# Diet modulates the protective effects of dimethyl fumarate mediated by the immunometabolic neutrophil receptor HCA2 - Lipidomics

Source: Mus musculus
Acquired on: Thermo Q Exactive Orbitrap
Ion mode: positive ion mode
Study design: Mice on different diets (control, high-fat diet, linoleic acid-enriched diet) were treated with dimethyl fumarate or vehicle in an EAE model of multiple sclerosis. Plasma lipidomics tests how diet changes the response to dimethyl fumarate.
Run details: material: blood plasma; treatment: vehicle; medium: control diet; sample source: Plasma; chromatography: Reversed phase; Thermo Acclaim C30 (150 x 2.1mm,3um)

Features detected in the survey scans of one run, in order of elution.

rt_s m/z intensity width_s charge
472 1742.040 1.6e6 20 1
472 1720.062 1.4e6 16 1
472 1784.000 1.4e6 16 -
472 1737.086 1.3e6 10 -
472 802.592 9.2e5 23 -
472 1786.011 7.9e5 19 -
475 1641.087 7.1e6 13 1
475 803.602 5.6e6 16 1
475 1663.069 4.6e6 16 1
475 1685.051 2.6e6 13 1
475 715.574 1.3e6 13 -
475 1623.575 1.0e6 22 1
475 1675.067 8.0e5 16 2
475 1648.079 7.0e5 19 1
475 1685.559 6.2e5 16 1
475 1614.587 6.1e5 23 -
475 958.663 3.8e5 20 -
475 1626.583 3.7e5 26 -
479 1538.110 9.3e6 16 1
479 1560.093 5.3e6 22 1
479 885.545 4.4e6 16 1
479 586.436 3.5e6 10 -
479 1711.065 2.5e6 13 1
479 1586.611 2.2e6 19 -
479 805.052 1.7e6 19 1
479 718.536 1.5e6 22 -
479 1654.091 1.5e6 29 1
479 738.540 1.5e6 13 1
479 841.616 1.4e6 19 -
479 1575.111 1.4e6 13 -
479 1208.333 1.2e6 29 -
479 1636.586 1.0e6 13 -
479 1621.098 9.4e5 25 -
479 1767.048 8.1e5 13 -
479 1229.825 7.9e5 13 2
479 745.479 7.8e5 19 -
479 1573.601 7.3e5 16 2
479 1219.829 6.6e5 29 -
479 792.042 6.5e5 16 -
479 1671.075 6.5e5 16 -
479 1169.813 6.1e5 34 -
479 1698.563 4.9e5 19 2
479 1677.577 4.1e5 23 2
482 872.536 9.6e6 22 1
482 907.529 4.3e6 13 1
482 820.523 3.5e6 19 1
482 1182.823 2.5e6 13 1
482 764.522 2.5e6 16 1
482 1617.089 2.2e6 16 1
482 1550.111 2.2e6 13 -
482 929.508 1.6e6 16 1
482 1572.094 1.5e6 19 1
482 1183.326 1.4e6 16 2
482 889.525 1.2e6 24 -
482 1744.060 9.8e5 13 1
482 1546.079 9.3e5 9 -
482 804.471 8.1e5 13 -
482 862.506 7.1e5 21 -
482 825.585 6.1e5 41 -
482 1651.069 6.0e5 30 -
482 828.608 4.8e5 16 -
482 1727.031 3.9e5 27 -
482 915.143 3.8e5 22 -
484 852.557 9.0e6 12 1
484 790.533 4.2e6 16 1
484 857.514 4.1e6 12 1
484 835.531 3.3e6 12 -
484 879.493 1.8e6 15 1
484 844.584 1.1e6 15 -
484 814.568 1.1e6 12 -
484 940.522 9.4e5 24 -
484 997.498 5.1e5 17 -
488 882.597 2.3e6 21 1
488 738.505 7.2e5 12 -
488 1008.511 6.4e5 21 -
488 829.678 3.9e5 17 -
491 839.551 5.7e6 15 1
491 878.573 4.9e6 15 1
491 816.549 3.7e6 15 1
491 883.530 2.9e6 15 1
491 905.512 1.5e6 12 -
491 1476.855 1.2e6 12 1
491 1649.051 1.1e6 12 1
491 1627.077 9.9e5 25 -
491 1605.090 8.6e5 12 1
491 810.524 4.6e5 12 -
494 740.558 3.6e6 20 1
494 838.569 2.2e6 12 -
494 822.526 1.9e6 15 1
494 714.541 1.7e6 14 1
494 826.592 1.5e6 33 -
494 862.546 6.8e5 31 -
494 1579.073 4.7e5 27 -
496 846.521 4.2e6 20 1
496 740.521 2.8e6 11 -
499 1586.107 3.8e6 11 -
499 649.517 2.8e6 11 -
499 1983.351 1.8e6 16 1
502 1550.110 8.6e6 11 1
502 1231.332 6.6e6 17 2
